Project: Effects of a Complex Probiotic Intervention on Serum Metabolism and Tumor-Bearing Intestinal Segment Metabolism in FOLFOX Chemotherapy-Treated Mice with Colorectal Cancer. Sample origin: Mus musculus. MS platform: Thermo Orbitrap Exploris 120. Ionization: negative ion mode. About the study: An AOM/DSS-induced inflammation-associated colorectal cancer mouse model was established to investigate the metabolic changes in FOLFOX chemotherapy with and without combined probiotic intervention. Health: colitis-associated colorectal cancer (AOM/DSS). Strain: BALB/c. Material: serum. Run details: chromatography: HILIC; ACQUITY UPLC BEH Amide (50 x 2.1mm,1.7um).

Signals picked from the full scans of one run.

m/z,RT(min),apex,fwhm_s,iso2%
107.050,0.66,9.0e5,5,-
161.998,0.66,8.2e5,3,-
175.024,0.66,7.7e5,7,-
918.566,0.66,7.6e5,5,-
354.173,0.66,7.3e5,4,-
145.050,0.66,7.2e5,7,-
227.201,0.66,7.0e5,8,-
88.064,0.66,6.8e5,5,-
309.278,0.66,6.7e5,4,-
86.024,0.66,6.1e5,5,-
593.476,0.66,5.6e5,8,-
269.247,0.66,5.3e5,6,-
973.653,0.66,4.1e5,5,-
517.387,0.66,4.0e5,7,-
959.592,0.66,3.9e5,5,-
237.112,0.66,3.9e5,3,-
889.595,0.66,3.7e5,6,-
491.372,0.66,3.5e5,7,-
822.609,0.66,3.4e5,5,-
305.247,0.66,3.3e5,5,-
493.387,0.66,3.2e5,7,-
98.024,0.66,2.5e5,15,-
201.149,0.67,1.6e6,4,-
226.144,0.67,1.5e6,5,-
349.149,0.67,1.4e6,4,-
349.237,0.67,1.3e6,5,-
283.190,0.67,1.3e6,5,-
119.034,0.67,1.3e6,13,-
101.060,0.67,1.1e6,4,-
712.489,0.67,9.0e5,3,-
119.016,0.67,5.8e5,8,-
690.505,0.67,5.5e5,4,-
481.278,0.67,5.4e5,8,-
465.269,0.67,5.2e5,2,-
214.144,0.67,4.8e5,5,-
249.148,0.67,4.0e5,6,-
127.948,0.67,3.9e5,9,-
520.245,0.67,3.7e5,15,-
463.252,0.67,3.4e5,4,-
299.221,0.67,3.4e5,7,-
